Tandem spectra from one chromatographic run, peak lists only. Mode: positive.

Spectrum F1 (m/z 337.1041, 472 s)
strong (>30%): 337.102
medium (5-30%): 133.069 145.098 169.082 205.959 222.831 235.190 244.907 271.856 273.095 278.877 296.196 303.115 312.895

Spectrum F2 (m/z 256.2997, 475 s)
strong (>30%): 256.302
medium (5-30%): 98.985 111.117 112.121 151.008 156.937 196.858 213.903 216.095 221.928 232.996 237.213 239.040 242.996

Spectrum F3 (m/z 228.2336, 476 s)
strong (>30%): 228.235
medium (5-30%): 95.083 115.963 117.961 130.978 142.962 145.954 161.005 180.981 181.019 186.978 195.118 216.149 225.148

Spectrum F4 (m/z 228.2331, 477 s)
strong (>30%): 228.234
medium (5-30%): 86.057 137.946 144.921 145.927 151.149 155.086 163.004 163.942 166.974 181.950 181.981 185.981 211.095

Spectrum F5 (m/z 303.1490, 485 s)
strong (>30%): 136.931 172.950 190.963 228.980 279.150
medium (5-30%): 111.124 118.921 154.941 187.096 213.992 223.925 228.952 270.154 288.159

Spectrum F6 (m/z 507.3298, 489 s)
strong (>30%): 507.327
medium (5-30%): 367.318 368.323 430.294 504.279
weak (<5%): 243.085 305.130 322.235 331.136 349.932 438.967 461.267 463.046 504.882

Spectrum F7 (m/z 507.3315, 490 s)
strong (>30%): 507.328
medium (5-30%): 122.998 229.983 279.824 320.934 323.896 335.007 364.857 391.843 428.760 487.746 493.985 504.307 505.300

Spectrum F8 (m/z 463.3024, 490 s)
strong (>30%): 463.304
medium (5-30%): 89.062 187.098 238.992 283.936 291.176 308.120 351.036 359.251 366.095 373.200 395.984 413.131 445.326

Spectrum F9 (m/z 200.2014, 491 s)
strong (>30%): 200.199
medium (5-30%): 74.932 84.081 146.112 176.972 185.975 189.994
weak (<5%): 157.954

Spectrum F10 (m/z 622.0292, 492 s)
strong (>30%): 622.027
medium (5-30%): 104.106 184.072 242.291 243.939 245.935 247.940 266.926 334.899 475.993 518.711 540.014 570.164 582.051

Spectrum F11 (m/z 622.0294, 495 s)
strong (>30%): 622.026
medium (5-30%): 183.954 204.973 245.932 248.985 336.951 352.945 393.969 540.003 558.020
weak (<5%): 184.077 331.957 496.178 561.507

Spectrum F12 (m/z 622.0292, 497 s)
strong (>30%): 622.032
medium (5-30%): 245.943 309.044 329.959 391.979 540.006 619.376
weak (<5%): 243.958 247.935 289.949 303.964 336.842 477.985 578.559

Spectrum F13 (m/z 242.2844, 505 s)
strong (>30%): 242.287
medium (5-30%): 85.101 136.957 137.962 150.983 170.963 182.847 184.982 206.071 238.912
weak (<5%): 176.017 177.982

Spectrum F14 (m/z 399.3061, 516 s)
strong (>30%): 123.029 165.005 173.072 184.992 244.955 264.088 292.982 345.067 352.981 374.276 377.007 377.973 380.282 392.902

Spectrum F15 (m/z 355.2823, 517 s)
strong (>30%): 355.285
medium (5-30%): 75.024 146.996 167.027 239.039 266.133 307.015 316.940 331.303 332.959 334.898 341.874 343.105 353.390

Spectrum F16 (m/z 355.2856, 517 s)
strong (>30%): 355.283
medium (5-30%): 109.101 147.117 210.895 237.042 246.882 276.126 288.927 313.281 314.300 315.115 320.197 331.300 337.038

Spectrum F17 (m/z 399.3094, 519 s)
strong (>30%): 399.311
medium (5-30%): 115.037 148.992 210.901 262.926 275.703 278.796 296.979 352.369 356.925 359.810 367.024 369.003 397.318

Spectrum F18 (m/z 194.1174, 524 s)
strong (>30%): 194.116
medium (5-30%): 79.064 95.053 128.988 129.989 135.042 149.016 151.987 152.939 171.979 180.965

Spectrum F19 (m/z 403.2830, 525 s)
strong (>30%): 403.285
medium (5-30%): 81.070 121.101 135.047 147.115 156.890 180.965 201.128 223.144 241.166 269.230 293.223 361.806 401.308

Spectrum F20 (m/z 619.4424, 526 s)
strong (>30%): 619.442
medium (5-30%): 540.006
weak (<5%): 107.088 242.293 331.952 332.926 333.949 337.206 383.925 432.283 478.012 573.054 574.372 580.774

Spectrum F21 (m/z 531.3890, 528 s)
strong (>30%): 531.388
weak (<5%): 158.910 246.289 260.048 282.190 328.206 343.191 401.268 424.052 442.874 449.035 456.524 461.145 478.670

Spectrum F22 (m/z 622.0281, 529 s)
strong (>30%): 622.031
medium (5-30%): 125.024 247.934 332.893 361.215 455.988 540.011 619.361 619.440 620.353
weak (<5%): 425.659 525.158 525.512 561.823

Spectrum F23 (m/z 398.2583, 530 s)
strong (>30%): 398.259
medium (5-30%): 133.104 137.133 139.112 171.128 189.019 209.119 218.127 264.887 273.122 282.141 343.198 375.252 379.287

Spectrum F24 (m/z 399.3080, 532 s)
strong (>30%): 399.309
weak (<5%): 114.914 184.074 185.018 215.062 232.926 239.865 266.000 287.120 307.702 325.219 335.822 379.315 385.088

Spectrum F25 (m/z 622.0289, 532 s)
strong (>30%): 622.024
medium (5-30%): 184.076 269.941 285.804 341.178 393.965 401.261 539.635 540.017 551.209 555.047 558.006 619.406 619.446

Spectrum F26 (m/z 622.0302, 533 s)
strong (>30%): 622.032
medium (5-30%): 168.000 269.935 310.148 331.957 391.974 477.983 534.353 540.001 558.018 619.439
weak (<5%): 136.921 538.808 583.184

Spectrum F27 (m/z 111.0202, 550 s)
strong (>30%): 96.009 97.010 106.016 109.020
medium (5-30%): 79.997 87.002 88.006 89.001 97.029 98.009 99.013 101.015 106.074 107.013

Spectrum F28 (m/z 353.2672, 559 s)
strong (>30%): 351.235 353.270
medium (5-30%): 145.967 149.102 171.035 184.076 187.980 199.169 265.109 309.282 310.944 329.009 331.305 351.282

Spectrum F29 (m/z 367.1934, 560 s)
strong (>30%): 367.195
medium (5-30%): 159.119 206.051 217.064 276.936 277.110 300.203 331.207 341.831 344.183 346.063 352.669 357.302 361.259

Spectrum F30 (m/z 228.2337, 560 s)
strong (>30%): 228.235
medium (5-30%): 84.084 90.971 118.977 141.065 149.011 155.974 163.987 182.898 193.040 196.129 200.968 214.248 217.074

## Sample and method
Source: Mus musculus
Mass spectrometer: maXis
Sample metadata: material: fetal intestine
Study: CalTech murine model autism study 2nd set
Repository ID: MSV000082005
